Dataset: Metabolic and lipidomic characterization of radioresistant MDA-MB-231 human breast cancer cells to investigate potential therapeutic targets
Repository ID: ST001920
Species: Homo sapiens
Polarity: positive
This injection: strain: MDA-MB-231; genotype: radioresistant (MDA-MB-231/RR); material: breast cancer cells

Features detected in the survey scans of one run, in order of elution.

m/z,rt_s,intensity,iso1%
599.7,103,2.0e4,-
818.2,103,4.0e4,-
627.0,103,2.8e4,-
641.2,103,2.7e4,66
687.1,103,2.5e4,-
814.0,103,2.1e4,-
627.9,103,2.0e4,-
734.4,103,3.6e4,63
796.6,103,2.9e4,-
822.5,103,2.6e4,-
564.3,103,2.2e4,-
783.5,103,2.0e4,-
685.5,103,2.0e4,-
759.0,104,3.9e4,-
608.0,104,3.5e4,-
576.7,104,3.4e4,-
814.9,104,3.1e4,-
1036.0,104,2.9e4,-
811.4,104,2.4e4,-
823.1,104,2.3e4,-
643.3,104,1.9e4,-
607.1,104,3.2e4,-
827.4,104,2.0e4,-
817.4,104,3.1e4,-
895.2,104,3.0e4,-
824.4,104,2.7e4,-
835.1,104,2.4e4,-
734.9,104,2.1e4,-
897.4,104,2.1e4,-
677.1,104,2.1e4,-
1041.7,104,2.0e4,78
608.4,104,4.1e4,-
508.5,104,2.5e4,-
783.7,104,2.0e4,-
750.3,104,2.0e4,-
485.0,104,2.4e4,-
590.5,104,2.4e4,-
631.0,104,2.2e4,-
1019.5,104,2.1e4,-
532.1,104,3.7e4,-
